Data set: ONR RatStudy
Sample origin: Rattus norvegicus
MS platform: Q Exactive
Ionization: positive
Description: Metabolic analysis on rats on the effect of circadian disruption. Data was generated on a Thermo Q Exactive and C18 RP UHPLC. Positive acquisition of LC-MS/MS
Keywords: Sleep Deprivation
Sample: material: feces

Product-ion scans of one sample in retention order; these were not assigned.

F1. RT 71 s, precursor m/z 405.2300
57.9018:3 57.9172:3 71.0858:4 84.0808:4 90.9388:4 122.1124:4 128.0932:4 140.0683:4 149.0235:5 237.0806:4 405.2253:100

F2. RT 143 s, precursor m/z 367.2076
95.0856:70 105.0698:58 107.0855:68 119.0855:63 133.1011:57 145.1013:70 147.1166:60 157.1012:55 159.1170:55 283.2048:55 301.2158:68 313.2149:63 349.2382:67 367.2104:100

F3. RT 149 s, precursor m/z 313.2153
81.0701:33 85.0649:32 105.0699:36 107.0854:30 119.0855:25 126.0915:28 131.0856:28 133.1012:27 145.1010:27 149.0600:38 249.1643:36 267.1742:34 295.2039:41 313.2155:100

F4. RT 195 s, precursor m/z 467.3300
69.0702:56 81.0700:84 93.0699:74 95.0855:96 107.0855:62 109.1012:90 110.0713:61 115.0752:63 121.1012:72 251.1789:67 269.1897:59 287.2003:71 395.2956:100 413.3055:84

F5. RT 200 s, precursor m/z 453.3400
81.0700:94 93.0699:66 95.0854:94 107.0854:81 109.1012:100 121.1011:92 133.1011:74 140.0703:63 145.1012:74 157.1011:69 159.1171:84 160.0394:69 171.1172:60 180.1020:89

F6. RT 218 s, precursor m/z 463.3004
81.0701:94 93.0699:67 95.0855:100 107.0855:85 109.1013:90 119.0856:98 121.1012:63 133.1010:56 145.1010:56 147.1169:58 157.1013:50 409.2675:56 427.2796:92 445.2916:73

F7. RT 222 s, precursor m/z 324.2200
81.0699:58 93.0699:73 95.0855:72 105.0698:57 107.0855:71 119.0856:58 121.1013:62 145.1011:59 151.0753:55 243.1740:66 261.1477:100 261.1830:63 289.1789:70 307.1514:57

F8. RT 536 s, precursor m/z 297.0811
52.0657:9 52.9509:9 57.0633:9 81.0700:11 84.9599:23 91.0572:13 214.8186:12 214.9185:11 232.9281:100 244.8837:13 250.9382:43 256.9079:19 281.0510:23 283.0300:58
